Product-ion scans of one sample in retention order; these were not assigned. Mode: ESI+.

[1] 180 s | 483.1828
481.261;999 / 483.184;431 / 137.059;241 / 265.085;102 / 267.157;92 / 297.106;91 / 265.140;70 / 223.073;55 / 251.083;51 / 234.067;50 / 212.082;49 / 237.094;48 / 210.070;46 / 211.070;45 / 467.263;45 / 107.046;44 / 193.065;44 / 271.115;43 / 149.067;41 / 181.053;40

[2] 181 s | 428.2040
184.073;999 / 125.000;259 / 185.073;172 / 267.155;166 / 233.116;119 / 104.105;109 / 158.067;98 / 409.216;87 / 251.134;82 / 163.918;79 / 169.059;79 / 428.202;79 / 185.002;78 / 155.088;77 / 125.073;75 / 227.119;75 / 174.998;74 / 159.088;72 / 117.060;70 / 127.007;70 / 353.215;70 / 410.206;70 / 111.040;69 / 201.126;69 / 108.087;66 / 123.830;66 / 137.064;66 / 163.015;66 / 175.071;66 / 225.109;66 / 235.069;66 / 146.100;65 / 161.099;65 / 187.145;65 / 271.130;65 / 365.158;65

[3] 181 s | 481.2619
481.263;999 / 137.058;115 / 122.034;111 / 251.076;103 / 267.152;103 / 265.084;86 / 285.113;73 / 252.088;71 / 239.133;69 / 267.109;68 / 167.060;67 / 181.050;66 / 184.076;66 / 278.086;65 / 235.078;63 / 151.042;62 / 281.132;61 / 151.076;61 / 149.095;60 / 268.162;55 / 211.099;53 / 337.711;52 / 196.037;51 / 219.100;51 / 268.113;50 / 134.977;49 / 279.084;49 / 165.071;48 / 182.071;48 / 280.133;48 / 245.004;48 / 153.032;47 / 168.132;47 / 271.118;45 / 340.124;45 / 94.044;44

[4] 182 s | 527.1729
525.284;999 / 267.155;740 / 281.136;732 / 151.038;718 / 283.151;532 / 181.046;470 / 527.180;451 / 271.113;292 / 295.148;265 / 249.102;224 / 279.123;213 / 318.092;213 / 195.028;208 / 137.056;200 / 325.182;200 / 268.165;192 / 284.158;184 / 311.147;184 / 91.057;175 / 263.117;175 / 323.147;173 / 132.056;167 / 395.130;165 / 174.070;162 / 467.271;162 / 225.074;159 / 317.085;159 / 205.063;154 / 349.164;154 / 363.245;154 / 109.851;151 / 200.064;151 / 231.123;151 / 262.104;151 / 167.068;149 / 181.085;149

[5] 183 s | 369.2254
369.223;999 / 367.172;350 / 367.210;183 / 209.104;170 / 183.104;165 / 125.156;160 / 179.059;137 / 260.041;135 / 100.880;133 / 194.079;126 / 195.045;126 / 161.061;124 / 156.011;121 / 184.072;121 / 223.130;121 / 151.078;119 / 177.029;119 / 349.187;119 / 351.221;119 / 145.108;117 / 241.080;117 / 197.081;115 / 251.131;115 / 322.134;115 / 203.064;112 / 121.064;110 / 160.993;110 / 167.080;110 / 265.097;110 / 320.160;110 / 352.218;110 / 93.066;108 / 98.978;108 / 105.074;108 / 137.057;108 / 233.152;108

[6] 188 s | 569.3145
569.313;999 / 181.052;116 / 325.200;70 / 267.157;68 / 323.146;54 / 309.164;50 / 325.157;48 / 326.204;45 / 307.154;44 / 259.086;36 / 295.155;34 / 311.140;33 / 251.128;32 / 290.159;31 / 286.334;30 / 313.097;30 / 267.111;29 / 219.101;28 / 283.152;28 / 265.107;25 / 305.147;25 / 146.030;25 / 307.121;25 / 324.111;25 / 324.152;25 / 331.120;25 / 195.097;25 / 278.116;25 / 368.181;25 / 499.551;25 / 148.998;24 / 152.077;24 / 225.134;24 / 175.035;24 / 182.055;24 / 249.103;23

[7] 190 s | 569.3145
569.319;999 / 323.144;477 / 307.148;448 / 307.181;234 / 325.134;210 / 309.131;197 / 181.048;188 / 137.058;184 / 267.157;181 / 325.155;179 / 265.134;177 / 205.050;162 / 167.069;157 / 257.061;153 / 291.157;153 / 325.201;149 / 341.149;142 / 365.138;142 / 567.286;142 / 356.118;133 / 179.107;131 / 180.076;127 / 324.149;127 / 154.060;125 / 207.101;125 / 299.128;125 / 327.143;125 / 349.124;125 / 73.007;122 / 98.891;122 / 255.921;120 / 127.003;118 / 268.136;118 / 107.087;116 / 161.094;116 / 196.068;116

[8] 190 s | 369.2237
369.224;999 / 367.212;610 / 148.046;275 / 218.129;187 / 349.200;177 / 236.140;137 / 351.206;136 / 367.171;131 / 248.061;104 / 185.784;98 / 339.171;97 / 353.167;95 / 167.072;90 / 203.111;90 / 158.079;89 / 225.076;89 / 91.056;86 / 132.054;84 / 250.136;80 / 119.086;79 / 279.262;77 / 109.067;73 / 117.074;72 / 125.103;72 / 171.082;72 / 209.048;72 / 220.046;72 / 94.855;71 / 166.063;71 / 237.086;71 / 281.062;71 / 367.259;71 / 137.092;69 / 181.090;69 / 135.074;68 / 312.138;68

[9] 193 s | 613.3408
613.339;999 / 181.050;794 / 369.222;408 / 267.159;350 / 367.213;187 / 367.174;183 / 268.164;171 / 351.203;171 / 369.187;166 / 307.146;155 / 349.164;148 / 325.201;129 / 151.038;123 / 325.138;120 / 257.079;114 / 179.067;110 / 271.098;107 / 283.152;105 / 223.127;102 / 353.192;100 / 161.091;99 / 193.093;94 / 287.045;93 / 309.163;93 / 351.170;91 / 421.053;91 / 225.047;90 / 311.098;90 / 329.161;90 / 156.100;88 / 159.082;88 / 192.104;88 / 383.236;88 / 370.223;87 / 465.099;87 / 237.147;85

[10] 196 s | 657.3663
657.366;999 / 181.049;775 / 137.061;316 / 151.038;312 / 411.228;196 / 267.157;163 / 327.167;156 / 152.042;149 / 149.095;147 / 131.051;144 / 254.108;144 / 181.077;139 / 281.086;132 / 277.123;128 / 399.181;128 / 369.240;120 / 352.095;114 / 106.034;109 / 389.188;109 / 655.184;108 / 394.194;106 / 225.089;104 / 169.066;101 / 316.189;101 / 534.221;99 / 147.048;97 / 194.049;97 / 277.060;97 / 295.087;97 / 528.689;97 / 122.035;94 / 167.085;94 / 175.070;94 / 255.165;94 / 152.843;92 / 282.969;92

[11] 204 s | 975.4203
395.203;999 / 603.200;916 / 396.206;238 / 604.207;190 / 397.221;166 / 393.186;139 / 440.141;104 / 281.151;85 / 175.110;77 / 367.221;76 / 394.189;75 / 441.155;75 / 385.091;73 / 605.202;73 / 607.222;71 / 295.133;67 / 329.092;67 / 493.582;67 / 495.174;66 / 181.053;65 / 395.151;65 / 601.774;65 / 285.161;64 / 388.117;64 / 429.179;64 / 540.001;64 / 605.358;64 / 167.064;63 / 399.120;63 / 182.057;62 / 481.321;62 / 157.103;61 / 299.786;61 / 405.146;61 / 630.719;61 / 123.046;60

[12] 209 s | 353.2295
351.180;999 / 353.227;438 / 333.166;289 / 236.083;147 / 165.053;136 / 307.186;125 / 186.074;113 / 147.118;104 / 128.068;98 / 164.068;98 / 187.134;98 / 203.103;98 / 209.086;98 / 91.057;96 / 131.083;96 / 210.941;94 / 234.073;94 / 247.089;94 / 248.115;94 / 189.106;93 / 200.011;93 / 291.156;93 / 112.116;91 / 211.069;91 / 251.093;91 / 97.064;89 / 139.107;89 / 184.067;89 / 190.020;89 / 237.202;89 / 277.132;89 / 109.065;87 / 145.068;87 / 166.076;87 / 300.069;87 / 185.124;85

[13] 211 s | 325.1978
325.199;999 / 181.049;289 / 323.186;281 / 140.048;214 / 155.086;170 / 219.135;165 / 233.128;163 / 86.076;157 / 131.048;147 / 241.086;145 / 307.146;145 / 119.998;142 / 266.105;142 / 245.114;139 / 323.242;137 / 139.118;134 / 184.073;134 / 259.077;134 / 295.041;134 / 97.025;132 / 107.097;132 / 129.055;129 / 188.106;129 / 133.095;126 / 163.076;126 / 295.129;126 / 307.172;126 / 96.081;124 / 109.100;124 / 141.065;124 / 153.047;124 / 263.155;124 / 111.047;121 / 153.074;121 / 156.096;121 / 282.020;121

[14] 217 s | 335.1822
335.185;999 / 291.156;298 / 333.164;228 / 145.104;223 / 119.082;155 / 251.118;148 / 294.132;143 / 105.035;135 / 224.058;135 / 216.029;133 / 92.060;130 / 114.093;130 / 167.082;130 / 173.106;130 / 225.050;130 / 113.065;128 / 119.100;128 / 160.990;128 / 191.082;128 / 206.134;128 / 141.110;125 / 189.128;125 / 105.065;120 / 159.076;120 / 175.035;120 / 135.092;118 / 136.032;118 / 168.081;118 / 75.898;115 / 240.062;115 / 145.065;113 / 160.164;113 / 235.103;113 / 243.131;113 / 274.144;113 / 144.094;110

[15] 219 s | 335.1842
335.183;999 / 123.044;226 / 137.057;190 / 147.050;173 / 190.810;149 / 333.166;146 / 264.767;144 / 183.069;142 / 262.065;139 / 105.065;137 / 167.070;137 / 133.103;135 / 165.099;130 / 130.069;127 / 140.845;127 / 150.024;127 / 157.071;125 / 213.128;125 / 217.229;125 / 197.088;122 / 310.061;120 / 319.179;120 / 319.204;120 / 186.074;118 / 91.054;115 / 137.078;115 / 163.107;115 / 193.070;113 / 304.158;113 / 100.944;110 / 238.079;110 / 163.079;108 / 200.137;108 / 249.156;108 / 300.083;108 / 320.295;108

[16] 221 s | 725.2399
725.244;999 / 351.181;215 / 161.091;195 / 181.049;188 / 383.144;127 / 407.199;123 / 195.110;121 / 263.172;121 / 393.243;110 / 149.096;109 / 367.210;109 / 387.227;109 / 331.173;107 / 439.229;107 / 335.194;106 / 397.192;105 / 191.069;101 / 333.170;101 / 172.119;98 / 159.080;94 / 269.172;94 / 184.066;93 / 187.076;93 / 187.146;93 / 161.056;92 / 359.231;92 / 135.078;90 / 183.115;90 / 247.130;88 / 572.190;86 / 117.067;85 / 299.179;85 / 377.193;84 / 224.099;82 / 283.178;82 / 301.169;82

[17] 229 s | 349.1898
159.078;999 / 291.119;961 / 165.088;885 / 155.079;834 / 309.806;834 / 91.059;771 / 303.146;771 / 83.082;733 / 53.013;721 / 347.182;721 / 311.214;708 / 119.085;682 / 145.105;670 / 193.092;670 / 211.123;670 / 135.076;657 / 153.094;645 / 175.122;645 / 191.911;645 / 107.049;632 / 181.087;632 / 213.049;632 / 163.114;619 / 111.047;607 / 145.066;607 / 235.109;607 / 139.034;594 / 199.047;594 / 230.174;594 / 231.132;594 / 308.236;594 / 115.867;569 / 154.075;569 / 182.106;569 / 186.186;569 / 105.067;556

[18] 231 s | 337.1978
337.199;999 / 335.180;285 / 159.013;129 / 191.071;127 / 176.102;113 / 263.071;113 / 202.873;111 / 320.227;111 / 117.086;107 / 134.093;107 / 223.148;105 / 321.185;105 / 91.052;103 / 225.089;101 / 149.085;99 / 173.143;99 / 202.134;99 / 235.084;99 / 275.182;99 / 95.078;97 / 127.070;97 / 261.059;97 / 273.154;97 / 147.094;95 / 217.012;95 / 217.065;95 / 245.970;95 / 317.352;95 / 111.045;93 / 109.101;91 / 147.045;91 / 171.085;91 / 175.098;91 / 200.143;91 / 260.202;91 / 49.916;89

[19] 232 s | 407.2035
407.203;999 / 251.124;816 / 252.128;430 / 405.190;384 / 405.233;282 / 293.134;261 / 119.087;244 / 233.121;217 / 294.142;217 / 105.068;208 / 205.054;198 / 117.065;195 / 111.079;186 / 115.955;164 / 265.136;164 / 360.306;152 / 205.088;150 / 148.055;147 / 292.158;145 / 221.097;142 / 269.117;142 / 154.838;135 / 231.162;133 / 299.064;133 / 83.940;130 / 229.101;130 / 143.056;128 / 182.025;128 / 257.048;128 / 387.195;128 / 387.239;128 / 207.101;125 / 103.099;123 / 104.105;123 / 215.112;123 / 235.128;123

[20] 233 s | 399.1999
329.189;999 / 151.037;700 / 151.151;538 / 121.064;492 / 383.162;492 / 383.267;484 / 116.069;476 / 217.027;469 / 343.175;461 / 111.045;453 / 197.114;453 / 227.092;453 / 308.205;446 / 135.083;438 / 180.075;430 / 220.075;430 / 107.091;423 / 230.141;423 / 361.202;423 / 255.119;415 / 190.089;407 / 192.093;407 / 227.056;407 / 184.094;400 / 326.069;400 / 358.219;400 / 93.068;392 / 182.127;392 / 319.108;392 / 95.006;384 / 123.050;376 / 172.093;376 / 279.126;376 / 173.060;369 / 234.798;369 / 147.043;361

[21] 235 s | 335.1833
335.183;999 / 333.207;143 / 109.065;112 / 223.148;92 / 107.013;87 / 275.166;85 / 333.163;84 / 105.072;82 / 235.027;80 / 72.069;79 / 196.093;79 / 119.090;75 / 153.015;74 / 291.160;74 / 71.093;72 / 138.056;72 / 173.057;72 / 91.054;71 / 92.881;71 / 141.074;71 / 116.065;69 / 147.026;69 / 205.120;69 / 305.074;69 / 320.872;69 / 105.034;67 / 128.974;67 / 165.066;67 / 227.074;67 / 290.224;67 / 133.062;66 / 146.099;66 / 162.070;66 / 167.039;66 / 217.129;66 / 319.186;66

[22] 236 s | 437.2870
437.288;999 / 435.237;715 / 419.276;222 / 417.233;187 / 131.087;148 / 163.114;140 / 105.069;132 / 377.184;132 / 189.087;130 / 165.077;126 / 279.165;122 / 108.060;119 / 119.900;119 / 107.087;117 / 154.193;117 / 418.097;117 / 352.219;115 / 206.115;113 / 249.168;113 / 152.116;111 / 201.005;111 / 243.017;111 / 335.172;111 / 91.057;109 / 160.076;107 / 354.087;107 / 233.074;105 / 434.260;105 / 435.070;105 / 184.075;103 / 291.214;103 / 391.286;103 / 259.083;99 / 268.143;99 / 164.076;97 / 214.148;97

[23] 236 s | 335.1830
335.183;999 / 105.068;214 / 333.173;203 / 165.070;122 / 151.047;104 / 154.077;99 / 93.069;95 / 139.008;95 / 152.072;95 / 237.077;95 / 137.060;94 / 144.068;92 / 144.855;92 / 199.149;92 / 73.877;90 / 153.074;88 / 192.057;86 / 237.107;86 / 215.031;85 / 84.079;81 / 166.102;81 / 182.079;81 / 179.067;79 / 179.134;79 / 239.074;79 / 333.199;79 / 137.078;78 / 195.117;78 / 223.032;78 / 124.952;76 / 147.099;76 / 147.044;74 / 239.145;74 / 250.086;74 / 138.066;72 / 153.101;72

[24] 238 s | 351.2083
333.206;999 / 349.195;689 / 349.165;469 / 178.084;304 / 175.072;275 / 334.211;272 / 163.081;213 / 133.082;210 / 105.072;200 / 193.891;191 / 137.062;175 / 71.050;171 / 172.153;171 / 283.033;171 / 153.020;168 / 170.054;168 / 291.159;168 / 181.119;165 / 189.054;162 / 190.100;162 / 235.092;162 / 293.195;162 / 133.027;158 / 152.047;158 / 174.102;158 / 184.080;158 / 107.084;155 / 143.089;155 / 305.144;155 / 129.073;152 / 162.072;152 / 165.078;149 / 100.111;145 / 141.022;145 / 148.033;145 / 148.084;145

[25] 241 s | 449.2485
449.252;999 / 447.232;384 / 251.125;278 / 447.282;226 / 431.240;214 / 391.208;190 / 433.263;186 / 227.143;184 / 147.084;178 / 223.126;144 / 431.287;144 / 149.092;132 / 216.792;122 / 277.143;122 / 150.066;120 / 251.099;120 / 335.208;120 / 405.230;120 / 231.144;118 / 253.148;118 / 335.182;118 / 430.198;116 / 95.088;114 / 141.072;114 / 299.057;114 / 237.049;112 / 279.155;112 / 105.075;110 / 245.140;110 / 264.042;110 / 355.165;110 / 430.115;110 / 233.109;106 / 267.180;106 / 358.418;106 / 144.886;104

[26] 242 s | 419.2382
419.243;999 / 417.223;388 / 251.164;258 / 305.179;246 / 401.188;237 / 335.188;226 / 192.076;223 / 148.051;220 / 137.060;211 / 195.067;203 / 177.064;194 / 183.059;180 / 217.084;174 / 115.090;171 / 206.092;168 / 357.180;168 / 155.054;162 / 157.056;159 / 167.031;159 / 399.207;159 / 98.092;156 / 141.079;156 / 166.058;156 / 213.084;156 / 213.109;156 / 221.101;156 / 247.179;156 / 47.926;153 / 168.081;153 / 190.071;153 / 130.074;151 / 182.052;151 / 386.689;151 / 137.101;148 / 183.084;148 / 211.073;148

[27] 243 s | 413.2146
413.213;999 / 411.271;224 / 145.061;218 / 243.134;191 / 181.052;171 / 131.086;154 / 173.062;148 / 260.099;136 / 227.089;130 / 258.856;127 / 109.098;125 / 208.129;125 / 147.082;121 / 209.100;121 / 49.934;119 / 135.116;117 / 72.066;115 / 184.132;115 / 135.940;113 / 233.076;113 / 347.220;111 / 410.266;111 / 127.057;109 / 225.838;109 / 145.106;107 / 152.082;107 / 163.041;107 / 165.140;107 / 197.049;107 / 199.104;107 / 123.076;105 / 238.128;105 / 265.099;103 / 82.060;101 / 137.018;99 / 251.162;99

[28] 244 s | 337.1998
335.182;999 / 337.199;610 / 167.067;430 / 163.086;225 / 291.191;218 / 122.033;187 / 151.073;183 / 165.083;157 / 335.071;154 / 117.069;150 / 172.075;147 / 152.082;138 / 122.838;133 / 106.066;130 / 137.090;128 / 221.076;128 / 255.060;128 / 112.992;123 / 223.095;123 / 223.132;123 / 131.046;121 / 110.946;116 / 257.147;114 / 107.047;112 / 168.069;112 / 275.183;112 / 277.093;112 / 241.132;109 / 249.153;109 / 317.164;109 / 135.079;107 / 154.092;107 / 134.103;104 / 245.064;104 / 128.063;102 / 146.092;102

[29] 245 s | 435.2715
435.271;999 / 433.220;126 / 433.257;120 / 335.179;111 / 417.269;83 / 302.190;59 / 377.191;55 / 277.149;51 / 335.224;50 / 149.056;49 / 321.169;48 / 417.214;48 / 91.057;47 / 251.162;47 / 363.205;45 / 268.094;45 / 125.101;44 / 377.228;44 / 297.135;43 / 278.106;42 / 234.113;41 / 137.069;40 / 143.087;40 / 151.059;40 / 217.241;40 / 365.196;40 / 160.998;40 / 264.165;40 / 417.352;40 / 126.996;39 / 146.964;39 / 97.062;38 / 135.082;38 / 237.107;38 / 310.177;38 / 328.691;38

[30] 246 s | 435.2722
435.268;999 / 433.253;165 / 433.214;108 / 335.181;108 / 417.254;102 / 251.124;79 / 377.224;62 / 418.258;48 / 419.281;46 / 333.196;46 / 291.156;42 / 227.155;41 / 152.108;39 / 321.125;39 / 125.067;36 / 218.162;36 / 151.073;35 / 167.085;35 / 202.066;35 / 355.206;35 / 185.137;35 / 288.103;35 / 184.097;34 / 194.090;34 / 77.942;34 / 149.046;34 / 223.131;34 / 227.089;34 / 312.190;34 / 324.089;34 / 359.141;34 / 141.154;33 / 147.105;33 / 152.042;33 / 184.075;33 / 187.106;33

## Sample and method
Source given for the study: Homo sapiens
Acquired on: maXis
Study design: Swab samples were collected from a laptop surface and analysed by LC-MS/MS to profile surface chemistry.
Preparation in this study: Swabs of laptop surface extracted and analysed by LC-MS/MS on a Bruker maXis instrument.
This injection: material: laptop surface swab; setting: laptop surface
Study: laptop v3
Tags: Laptop
